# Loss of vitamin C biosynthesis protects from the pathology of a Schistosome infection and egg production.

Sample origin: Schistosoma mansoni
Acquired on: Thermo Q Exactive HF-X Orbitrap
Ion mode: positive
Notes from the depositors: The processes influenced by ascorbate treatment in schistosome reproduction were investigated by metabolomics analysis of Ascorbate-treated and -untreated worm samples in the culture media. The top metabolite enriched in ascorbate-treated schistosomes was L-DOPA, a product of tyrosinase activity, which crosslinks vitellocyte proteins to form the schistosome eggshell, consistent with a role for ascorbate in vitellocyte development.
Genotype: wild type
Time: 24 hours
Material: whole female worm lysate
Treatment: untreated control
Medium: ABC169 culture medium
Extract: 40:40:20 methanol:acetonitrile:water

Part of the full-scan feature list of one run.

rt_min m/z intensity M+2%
1.31 111.116 5.3e6 -
1.31 172.133 5.0e6 -
1.31 546.353 4.5e6 -
1.31 568.338 4.4e6 -
1.31 195.122 4.0e6 -
1.31 94.065 3.6e6 -
1.31 576.400 3.4e6 -
1.31 114.037 3.2e6 -
1.31 126.091 3.1e6 -
1.31 494.322 2.9e6 -
1.32 496.339 2.5e8 2
1.32 341.304 2.6e7 -
1.32 583.322 2.1e7 -
1.32 482.322 1.1e7 -
1.32 438.296 9.5e6 -
1.32 601.333 9.3e6 -
1.32 482.359 7.1e6 -
1.32 302.196 6.2e6 -
1.32 343.295 3.2e6 -
1.32 510.390 3.0e6 -
1.32 114.091 3.0e6 -
1.34 123.055 4.2e7 -
1.38 118.086 9.9e6 -
1.38 241.154 3.2e6 -
1.40 235.118 7.4e6 -
1.40 83.060 7.0e6 -
1.40 104.070 4.4e6 -
1.51 810.599 1.8e7 -
1.51 834.599 5.4e6 -
1.51 836.614 4.8e6 -
1.51 784.579 3.9e6 -
1.63 118.086 3.2e7 -
1.67 167.089 1.2e7 -
1.70 83.060 8.2e6 -
1.80 74.060 4.7e6 -
1.82 118.086 4.1e8 -
1.88 118.086 3.9e8 -
1.89 140.068 7.8e6 -
1.93 118.086 3.8e8 -
1.93 144.982 5.3e6 -
1.97 786.598 4.0e6 -
1.99 123.055 5.0e7 -
1.99 119.089 1.6e7 -
2.01 808.583 6.8e6 -
2.03 118.086 3.8e8 -
2.03 128.107 7.8e7 -
2.03 235.164 6.5e6 -
2.03 167.089 5.0e6 -
2.03 836.614 3.0e6 -
2.03 235.118 2.8e6 -
2.05 212.095 2.3e7 -
2.05 216.195 4.4e6 -
2.10 118.086 4.4e8 -
2.12 156.042 4.9e6 -
2.12 288.289 4.2e6 -
2.12 104.107 3.7e6 -
2.14 166.086 7.5e7 -
2.14 782.568 2.2e7 -
2.14 810.598 1.2e7 -
2.14 760.583 1.1e7 12
2.14 806.567 5.6e6 -
2.14 834.599 3.7e6 -
2.14 809.586 3.5e6 -
2.14 758.567 3.4e6 -
2.16 123.055 7.8e7 -
2.16 119.089 2.4e7 -
2.22 118.086 4.5e8 -
2.22 132.101 4.4e6 -
2.22 74.096 3.0e6 -
2.23 123.055 8.2e7 -
2.37 144.982 2.0e7 26
2.37 86.096 3.5e6 -
2.37 104.107 3.4e6 -
2.39 88.075 4.6e6 -
2.42 119.089 1.1e7 -
2.50 118.086 4.2e8 -
2.50 123.055 8.9e7 -
2.58 123.055 1.0e8 -
2.59 144.982 1.8e7 -
2.59 788.614 3.0e6 -
2.65 123.055 7.3e7 -
2.69 243.206 1.3e7 -
2.71 282.279 6.8e7 1
2.71 300.289 4.6e7 1
2.71 272.185 3.5e7 -
2.71 280.263 2.0e7 -
2.71 298.273 1.3e7 -
2.71 208.154 1.1e7 -
2.71 124.087 8.8e6 -
2.71 395.398 8.3e6 -
2.71 701.557 6.9e6 -
2.71 230.247 5.5e6 -
2.71 120.080 4.1e6 -
2.71 578.416 3.0e6 -
2.73 550.385 2.1e7 -
2.73 160.042 4.2e6 -
2.73 572.369 3.7e6 -
2.75 131.118 5.3e7 -
2.75 86.096 2.2e7 -
2.76 123.055 3.6e8 -
